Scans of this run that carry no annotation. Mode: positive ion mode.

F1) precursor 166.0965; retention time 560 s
83.0591	22
84.0429	56
84.0798	20
124.0853	508
125.0786	83
135.1148	18
166.0961	999

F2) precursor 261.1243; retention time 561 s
124.0813	51
145.0652	53
147.0626	60
147.0833	71
175.0655	113
176.0623	49
179.0984	96
188.0679	76
189.0832	49
200.1159	49
203.1170	65
216.1474	71
229.1725	56
233.0683	42
243.8772	53
261.1267	999

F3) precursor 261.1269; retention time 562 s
90.9771	103
109.0569	34
129.0529	54
148.0885	52
175.0518	38
188.0726	38
202.0913	44
219.0829	40
261.1281	999

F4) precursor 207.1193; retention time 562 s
84.0411	303
107.0362	103
124.0856	721
125.0864	103
148.0826	651
150.0767	116
163.0925	129
165.1101	999
166.0766	187
173.0592	103
189.0749	200

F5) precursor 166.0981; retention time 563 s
84.0429	66
94.0635	19
124.0851	637
125.0725	36
148.0864	31
150.0510	19
166.0947	999

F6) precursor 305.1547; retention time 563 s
91.0509	70
170.0260	50
182.1118	40
204.1527	62
217.1373	42
228.9622	56
243.1277	62
251.1283	46
261.0462	32
301.1394	76
303.1394	144
305.1538	999

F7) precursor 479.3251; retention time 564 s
97.0975	40
98.9823	710
99.9857	44
101.0697	36
117.0905	54
124.9332	46
168.0336	36
171.1073	34
175.1317	44
267.1758	243
268.1728	50
272.1451	42
311.1292	62
347.1095	66
357.2238	52
420.2451	38
421.3105	42
426.8356	50
432.3595	94
435.3583	193
476.2895	90
479.3241	999

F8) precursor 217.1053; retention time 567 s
134.0535	83
146.0817	55
158.0705	77
173.0859	60
174.1049	77
175.1219	66
217.1033	999

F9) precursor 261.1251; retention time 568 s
133.0996	674
157.0561	929
160.0456	581
173.0855	534
175.0631	999
189.0743	929
203.1168	441
220.1865	488
259.2801	395

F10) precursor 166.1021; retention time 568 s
83.0588	36
84.0422	102
124.0860	999
125.0707	153
148.0839	87
149.0828	38
150.0779	50

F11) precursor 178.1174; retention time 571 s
105.0666	326
110.0619	387
119.0478	999
135.0887	194
152.1111	204
176.1173	255

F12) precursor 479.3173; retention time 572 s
98.9827	383
100.9866	25
116.9940	32
124.9367	35
158.1463	39
173.0251	49
177.1160	39
180.0361	36
256.2615	96
267.1674	25
285.2904	22
311.1393	32
397.0405	23
435.3703	49
436.3672	120
437.2245	22
460.4442	33
464.4806	22
477.2622	28
477.3568	25
477.4247	26
479.3227	999

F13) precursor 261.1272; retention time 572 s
90.9791	58
125.0682	63
131.0800	51
175.0611	149
201.1141	66
202.0881	44
215.0916	51
218.1107	68
261.1276	999

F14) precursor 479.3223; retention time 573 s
89.0537	31
98.9849	262
101.0694	44
124.9365	96
147.9265	31
151.0509	26
152.0062	31
191.0903	25
212.0208	41
223.1133	26
241.1179	28
255.0969	25
267.1706	93
309.0907	26
309.1288	34
311.1328	166
327.1165	44
435.3715	109
436.3591	26
465.3782	39
477.3272	23
479.3249	999

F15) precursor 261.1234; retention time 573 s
90.9691	555
119.0857	333
147.0636	285
175.0587	999
178.0631	539
187.0651	539
188.0769	412
191.9018	333
220.1194	270
245.1649	285
259.1175	333

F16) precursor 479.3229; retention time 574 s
98.9830	291
139.1055	25
177.1576	29
194.0840	21
211.1472	30
257.2668	32
267.1739	122
283.1572	23
311.1318	62
342.7813	25
379.2216	30
392.9509	31
419.2329	26
435.3672	43
436.3590	25
438.3831	28
459.8109	23
476.2122	32
476.2932	28
477.0017	28
477.3970	45
479.3245	999

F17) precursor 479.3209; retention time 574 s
82.9425	25
98.9836	407
100.9877	18
113.0611	21
116.9938	53
124.9389	36
140.0623	23
152.1019	20
211.0957	42
267.1747	36
293.1050	19
311.1342	49
312.1366	24
317.2096	27
395.1553	19
412.2391	18
431.3496	33
435.3509	70
436.3666	41
442.0110	26
476.3268	24
479.3214	999

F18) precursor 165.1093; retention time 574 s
82.0655	44
84.0431	103
109.1022	44
124.0859	999
147.0955	66
165.1122	334

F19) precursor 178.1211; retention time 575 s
119.0493	202
135.0641	59
137.1077	59
155.9690	43
176.1113	49
178.1229	999

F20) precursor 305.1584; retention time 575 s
91.0541	65
123.0770	54
149.1957	110
151.0054	58
163.9097	50
168.0308	45
179.1049	54
190.0264	99
218.0832	41
257.1002	52
261.1265	34
263.8281	45
303.1421	121
305.1563	999

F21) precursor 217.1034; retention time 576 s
159.0545	82
173.0075	101
175.1756	98
176.0947	72
217.1034	999

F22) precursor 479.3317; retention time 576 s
80.9462	35
89.0620	42
98.9815	324
100.9860	45
124.9393	30
134.0888	39
156.0459	40
206.1123	40
214.1152	33
249.0493	50
263.2308	31
268.1693	114
299.2464	46
311.1344	72
375.0661	42
425.2457	36
428.6688	37
435.2816	44
435.3571	72
436.3564	52
441.3125	48
479.3255	999

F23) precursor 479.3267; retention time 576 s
89.0589	45
98.9847	241
124.9364	127
125.0861	69
133.0808	33
140.9770	57
147.9082	36
148.0491	62
185.0496	50
195.1233	72
267.1687	84
268.1793	48
311.1409	31
313.0993	41
337.2255	33
352.8062	38
375.1944	53
437.3623	38
457.6945	36
476.7645	38
477.3038	102
479.3238	999

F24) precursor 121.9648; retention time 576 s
121.9646	999
122.0690	491

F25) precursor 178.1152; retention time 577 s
118.0573	285
119.0494	999
135.0632	260
136.0730	312
147.0931	337
150.0654	324
162.0813	454

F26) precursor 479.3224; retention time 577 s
98.9844	193
113.1328	25
116.9960	56
124.9366	45
256.2662	25
267.1650	41
268.8581	26
276.0168	38
289.0673	44
310.8719	43
311.1281	26
312.1394	56
363.1809	34
411.2138	20
419.2481	26
425.2630	24
435.3262	26
435.3649	43
436.3568	26
475.1890	21
477.2787	40
479.3237	999

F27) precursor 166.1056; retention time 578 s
84.0431	31
124.0653	43
124.0855	999
125.0687	57
125.0876	87
148.0858	59

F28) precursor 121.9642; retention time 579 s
81.0417	538
121.9633	999

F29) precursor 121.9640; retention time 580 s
121.0762	321
121.9651	999
122.0698	464
122.0906	190

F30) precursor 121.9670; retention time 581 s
121.9650	999
122.0695	823
122.0989	858

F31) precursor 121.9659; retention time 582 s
96.0668	439
121.9657	999

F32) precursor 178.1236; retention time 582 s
119.0468	182
120.0563	110
126.0612	67
135.0523	60
136.0815	67
160.0698	50
178.1245	999

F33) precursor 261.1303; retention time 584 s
90.9763	51
126.0264	45
164.1043	45
175.0697	41
189.0873	49
227.9696	32
234.1300	53
251.9143	53
259.2489	47
261.1296	999

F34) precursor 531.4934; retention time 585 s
90.0624	510
96.0536	688
148.9038	510
190.0122	533
190.9024	510
233.1545	488
259.0037	710
262.1063	732
284.0196	555
313.2342	422
375.2836	444
380.9738	799
385.9774	644
412.8123	466
485.3204	355
529.2541	555
529.3325	577
529.3640	999

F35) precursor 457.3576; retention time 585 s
159.0825	866
187.0372	866
190.8991	799
210.2009	832
227.1692	566
290.9310	899
312.0703	832
315.2496	666
320.9554	832
327.2139	866
335.3354	999
344.1731	599
411.2685	699
412.2711	832
443.2309	733
454.3506	766

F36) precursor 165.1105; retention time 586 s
83.0532	53
84.0451	37
107.0714	35
122.0678	40
123.0772	43
124.0850	999
147.0921	38
148.0845	43
165.1124	967

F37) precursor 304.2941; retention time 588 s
80.9487	257
87.9742	156
91.0529	816
101.9587	183
155.9597	220
191.0148	284
212.2371	999
213.2402	275
241.2168	156
258.0057	211
302.2661	156

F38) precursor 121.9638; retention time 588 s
82.9004	166
121.9644	999

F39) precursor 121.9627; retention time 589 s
83.0598	441
121.9635	999

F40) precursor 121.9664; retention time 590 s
80.0469	200
105.0697	128
121.9661	999

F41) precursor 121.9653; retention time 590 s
121.0605	142
121.0853	248
121.9654	673
122.0743	872
122.0927	999

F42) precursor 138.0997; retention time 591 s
95.0740	85
97.0730	49
121.0868	85
122.0619	64
138.1021	999

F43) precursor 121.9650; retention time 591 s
84.0434	152
121.9635	999

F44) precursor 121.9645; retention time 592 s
121.0705	202
121.9649	999
122.0633	210
122.0934	824

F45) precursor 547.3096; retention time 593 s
82.9410	39
111.0564	41
124.9366	94
168.0385	47
198.1178	43
211.0432	39
269.9533	47
311.0994	55
311.1397	74
312.1349	47
378.9621	65
478.1304	72
479.3251	999
480.3277	188
481.3290	61
506.9355	61
506.9931	43
544.3943	192
545.0628	90
545.3673	98
545.4117	71
547.3086	255

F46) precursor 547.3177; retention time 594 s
80.9472	58
90.9717	48
110.0712	65
124.9353	102
184.8838	53
211.0436	46
212.0360	53
286.9744	60
313.9841	41
445.7220	80
463.9741	77
479.1847	46
479.3243	999
480.3274	283
481.3195	46
497.3287	51
498.9781	51
520.3566	77
527.3417	63
545.3834	140
547.3151	184

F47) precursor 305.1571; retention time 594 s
80.9505	54
91.0529	59
92.0589	70
104.9995	59
136.0477	75
147.0176	54
151.0141	56
156.9660	63
161.0804	49
168.0364	138
170.0228	61
190.0195	37
212.2321	173
213.2352	42
220.8688	59
305.1568	999

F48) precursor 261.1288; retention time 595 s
90.9721	112
131.0810	44
175.0495	53
176.0668	42
193.0642	44
201.1136	30
222.0822	36
261.1304	999

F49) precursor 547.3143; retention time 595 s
107.0841	63
124.9359	77
152.0120	49
211.0494	56
230.1605	51
240.9761	61
263.9410	47
270.0683	49
273.1349	63
380.9639	63
415.0232	68
436.9942	61
452.8136	47
466.3026	49
479.3241	999
480.3257	276
481.3353	77
497.3525	75
530.3173	49
545.3542	124
545.4670	75
547.3062	105

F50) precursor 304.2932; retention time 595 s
80.9432	328
87.9745	246
91.0519	328
105.0089	274
122.0185	328
151.0088	411
162.9984	397
170.0286	999
177.0793	274
190.0149	260
212.2376	766
219.1215	301
236.9842	356
245.0856	328
257.9881	438
261.0891	219
302.3075	219

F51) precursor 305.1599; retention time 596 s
91.0536	96
104.0072	90
152.0044	30
163.0359	30
168.0368	71
169.0283	41
182.0918	74
189.1650	42
190.0157	133
212.2322	149
213.2390	83
272.1625	28
287.1528	39
288.1266	53
303.1425	55
305.1556	999

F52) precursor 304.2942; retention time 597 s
80.0495	101
91.0524	83
105.0015	151
151.0708	86
160.0908	52
162.9984	83
168.0321	68
169.0348	61
171.0495	68
184.0627	65
195.0373	89
198.1899	105
212.2356	218
213.2496	65
258.0042	55
302.3024	249
304.2985	999

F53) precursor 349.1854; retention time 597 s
98.1043	80
178.0426	42
211.0377	48
228.0222	38
244.9823	56
261.1235	42
280.9769	42
335.2748	42
347.1784	54
349.1840	999

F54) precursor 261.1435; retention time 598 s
90.9719	832
107.0611	866
147.0665	533
188.0708	599
199.1120	633
204.1053	999
232.1260	699

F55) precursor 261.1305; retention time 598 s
90.9750	28
91.9810	35
107.9640	31
137.0683	25
143.9387	34
146.0580	30
175.0649	35
190.1384	25
221.1233	21
243.1168	18
261.1294	999

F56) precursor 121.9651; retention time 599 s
81.0527	131
82.0267	119
121.9636	999

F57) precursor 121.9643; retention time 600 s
82.0629	44
105.8881	53
121.9637	999

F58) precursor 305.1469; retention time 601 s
91.0505	526
101.0678	544
151.0043	368
151.0197	351
155.9635	368
168.0401	368
169.0307	368
170.0273	999
178.9649	473
190.0167	947
212.2352	456
237.0073	351
244.0840	368
244.1746	526
257.9918	456
259.1546	596
263.1081	351
303.1386	824
303.1962	614

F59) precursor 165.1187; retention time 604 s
83.0630	47
84.0496	70
98.0721	52
107.0595	122
123.0811	43
124.0849	999
125.0687	101
137.0860	41
148.0843	204
149.0739	39

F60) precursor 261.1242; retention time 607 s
90.9744	999
148.0051	307
177.0668	307
189.0743	461
215.1368	507
259.0984	307

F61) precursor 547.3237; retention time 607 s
124.9362	168
168.0448	77
184.8868	119
190.0114	48
243.9366	67
261.1249	48
305.9988	48
311.1307	81
320.8612	44
341.0134	46
352.9248	54
393.2949	54
434.9588	44
477.9784	77
479.2600	44
479.3228	999
480.3282	206
491.2585	52
543.5095	46
544.0569	59
545.3525	119
545.4977	353

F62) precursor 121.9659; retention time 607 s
121.9650	999
122.0699	99
122.0943	820

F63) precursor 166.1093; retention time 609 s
80.0464	37
83.0628	53
109.0669	33
123.0790	96
124.0847	999
125.0731	134
132.0774	33
138.0858	44
148.0874	96
149.0494	31

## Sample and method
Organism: Homo sapiens
Instrument: maXis
Study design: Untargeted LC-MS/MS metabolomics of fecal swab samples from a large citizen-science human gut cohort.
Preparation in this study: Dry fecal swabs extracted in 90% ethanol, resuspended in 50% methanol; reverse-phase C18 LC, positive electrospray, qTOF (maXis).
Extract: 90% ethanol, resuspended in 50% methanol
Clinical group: unhealthy (not otherwise specified)
Material: feces
Title: AmericanGut3K dataset
